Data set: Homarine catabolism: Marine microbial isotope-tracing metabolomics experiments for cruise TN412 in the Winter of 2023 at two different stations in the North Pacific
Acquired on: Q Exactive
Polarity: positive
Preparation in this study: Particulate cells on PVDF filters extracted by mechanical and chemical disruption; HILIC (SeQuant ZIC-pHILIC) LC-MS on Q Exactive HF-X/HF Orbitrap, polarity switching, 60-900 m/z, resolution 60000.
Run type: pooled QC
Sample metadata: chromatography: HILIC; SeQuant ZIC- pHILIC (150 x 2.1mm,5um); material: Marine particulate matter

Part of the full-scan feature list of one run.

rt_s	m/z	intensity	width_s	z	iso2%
183	69.045	1.3e5	10	-	-
183	97.077	7.8e4	11	-	-
183	138.066	3.9e4	10	-	-
183	109.076	3.6e4	5	-	-
183	217.089	3.3e4	31	-	-
183	96.056	3.0e4	16	-	-
183	100.040	2.6e4	32	-	-
184	212.074	6.4e4	29	-	-
184	120.056	3.1e4	7	-	-
184	274.936	3.0e4	22	-	-
184	106.053	2.5e4	18	-	-
185	112.062	7.0e4	18	-	-
185	111.044	3.2e4	6	-	-
185	230.140	3.7e4	17	-	-
185	297.041	3.6e4	7	-	-
185	286.213	2.9e4	32	-	-
185	384.358	2.7e4	6	-	-
185	223.097	2.6e4	4	-	-
185	107.061	2.5e4	19	-	-
185	139.018	2.4e4	6	-	-
186	113.110	2.2e5	6	-	-
186	149.100	1.2e5	17	-	-
186	112.076	9.7e4	22	-	-
186	231.251	6.2e4	37	-	-
186	177.055	4.0e4	21	-	-
186	110.072	3.8e4	20	-	-
186	203.089	2.8e4	9	-	-
186	168.123	2.8e4	6	-	-
186	244.191	2.6e4	33	-	-
187	112.087	6.8e4	18	-	-
187	252.928	3.0e4	17	-	-
187	198.134	2.7e4	15	-	-
187	207.018	2.6e4	39	-	-
187	112.050	2.6e4	6	-	-
187	415.212	2.5e4	6	-	-
187	195.088	2.3e4	19	-	-
188	257.267	2.7e4	6	-	-
188	227.220	2.4e4	13	-	-
189	86.097	9.8e4	28	-	-
189	181.107	7.1e4	28	-	-
189	157.097	3.5e4	37	-	-
189	84.081	3.3e4	10	-	-
189	436.342	3.0e4	11	-	-
189	163.076	2.8e4	12	-	-
189	532.440	2.8e4	17	-	-
189	99.092	2.5e4	18	-	-
189	102.055	2.5e4	15	-	-
190	164.136	3.9e4	132	-	-
190	239.149	3.1e4	9	-	-
190	270.038	3.0e4	14	-	-
190	171.138	3.0e4	33	-	-
190	227.176	2.6e4	17	-	-
190	208.939	2.5e4	5	-	-
190	125.090	2.4e4	11	-	-
191	162.113	3.1e4	35	-	-
192	226.053	3.1e4	21	-	-
192	128.071	2.5e4	17	-	-
193	131.090	1.7e5	18	-	-
193	112.421	5.7e4	25	-	-
193	150.027	3.2e4	8	-	-
193	109.076	2.8e4	31	-	-
193	242.158	2.4e4	5	-	-
194	112.002	3.3e4	27	-	-
194	313.143	3.2e4	34	-	-
194	97.065	2.5e4	25	-	-
195	424.865	3.5e4	26	-	-
196	155.070	4.2e4	20	-	-
196	239.149	3.3e4	10	-	-
196	126.066	2.9e4	17	-	-
196	106.053	2.6e4	12	-	-
196	340.348	2.4e4	29	-	-
196	166.061	3.3e4	16	-	-
196	484.899	2.9e4	34	-	-
197	112.201	3.4e4	11	-	-
198	113.110	2.1e5	12	-	-
199	280.176	1.8e5	18	1	-
199	257.100	9.5e4	15	-	-
199	155.118	6.3e4	36	-	-
199	218.111	5.5e4	18	-	-
199	112.024	3.6e4	131	-	-
199	297.041	3.0e4	39	-	-
199	228.123	3.0e4	7	-	-
199	151.087	2.8e4	5	-	-
199	104.037	2.3e4	35	-	-
199	506.881	2.3e4	6	-	-
200	252.144	1.5e5	16	-	-
201	131.118	3.4e4	12	-	-
202	173.081	1.6e5	16	-	-
202	464.883	2.8e4	14	-	-
202	107.086	2.6e4	4	-	-
203	235.118	1.2e5	17	-	-
205	111.044	4.1e4	17	-	-
205	98.985	3.3e4	14	-	-
205	138.055	2.6e4	10	-	-
206	239.149	2.9e4	4	-	-
206	159.031	2.8e4	10	-	-
206	149.014	2.7e4	17	-	-
206	402.016	2.5e4	16	-	-
207	338.057	4.4e4	14	-	-
207	217.089	3.2e4	25	-	-
207	113.110	2.2e5	24	-	-
207	242.223	3.6e4	61	-	-
207	233.186	3.5e4	17	-	-
207	112.049	2.6e4	6	-	-
207	239.149	2.5e4	4	-	-
208	87.056	4.8e4	20	-	-
208	112.200	4.0e4	53	-	-
208	432.238	3.4e4	17	-	-
209	223.097	3.3e4	39	-	-
209	318.028	2.9e4	42	-	-
210	61.040	1.4e5	84	-	-
210	112.087	7.7e4	43	-	-
210	436.342	3.1e4	10	-	-
211	548.865	2.4e4	6	-	-
211	112.175	2.4e4	14	-	-
211	486.864	2.3e4	20	-	-
212	239.149	3.2e4	6	-	-
212	77.039	3.0e4	73	-	-
212	65.027	2.8e4	33	-	-
212	125.090	2.3e4	30	-	-
213	156.063	4.4e4	14	-	-
213	163.075	3.0e4	17	-	-
213	399.109	3.0e4	43	-	-
213	158.081	2.5e4	6	-	-
213	233.112	2.5e4	4	-	-
214	112.025	2.6e4	14	-	-
214	99.092	2.4e4	9	-	-
214	226.053	2.4e4	17	-	-
216	362.093	4.4e4	52	-	-
216	92.058	2.6e4	9	-	-
217	213.093	3.0e4	70	-	-
217	506.881	2.7e4	6	-	-
218	151.116	3.4e4	16	-	-
218	72.045	2.5e4	20	-	-
218	139.988	2.4e4	7	-	-
219	106.087	2.0e5	21	-	-
219	243.207	2.7e4	9	-	-
220	239.149	3.1e4	7	-	-
220	107.061	2.4e4	9	-	-
220	150.027	2.4e4	8	-	-
221	162.113	3.5e4	19	-	-
221	227.212	3.0e4	24	-	-
222	267.144	2.4e5	18	1	-
222	249.133	1.1e5	15	-	-
222	99.045	6.7e4	16	-	-
222	199.169	3.1e4	30	-	-
222	464.883	2.8e4	8	-	-
222	138.055	2.6e4	27	-	-
222	190.050	2.5e4	19	-	-
222	266.007	2.3e4	7	-	-
223	154.086	2.6e4	16	-	-
223	208.170	2.5e4	4	-	-
224	474.201	2.9e4	53	-	-
224	338.181	2.6e4	7	-	-
224	91.051	2.6e4	17	-	-
225	111.056	7.8e4	56	-	-
225	112.421	6.8e4	9	-	-
225	285.174	5.7e4	13	-	-
225	105.045	4.7e4	65	-	-
225	203.139	3.5e4	18	-	-
226	96.081	9.5e4	56	-	-
226	160.097	6.7e4	22	-	-
226	125.096	2.9e4	11	-	-
226	124.112	2.8e4	25	-	-
226	253.924	2.8e4	27	-	-
226	167.107	2.7e4	8	-	-
226	223.118	2.5e4	8	-	-
227	67.055	8.4e4	79	-	-
227	131.118	3.6e4	15	-	-
227	114.113	2.8e4	9	-	-
227	213.124	2.4e4	9	-	-
230	112.200	3.8e4	54	-	-
230	338.056	3.4e4	29	-	-
230	384.358	2.6e4	10	-	-
231	106.053	3.6e4	44	-	-
231	402.016	2.5e4	6	-	-
232	340.882	2.0e5	4	-	-
232	87.092	1.9e5	3	-	-
232	318.900	1.6e5	4	-	-
232	296.918	1.4e5	4	-	-
232	99.056	1.2e5	121	-	-
232	380.875	1.1e5	4	-	-
232	101.071	1.1e5	4	-	-
232	129.957	7.9e4	7	-	-
232	117.066	6.9e4	5	-	-
232	526.883	6.6e4	4	-	-
232	380.901	6.4e4	5	-	-
232	402.882	6.1e4	14	-	-
232	446.847	5.8e4	7	-	-
232	113.071	5.1e4	5	-	-
232	141.113	4.2e4	23	-	-
232	127.087	4.1e4	14	-	-
232	87.056	4.1e4	7	-	-
232	109.076	4.0e4	19	-	-
232	157.097	3.8e4	11	-	-
232	266.007	3.7e4	18	-	-
232	138.066	3.4e4	34	-	-
232	139.018	3.0e4	37	-	-
232	244.191	2.7e4	10	-	-
233	111.092	1.3e5	4	-	-
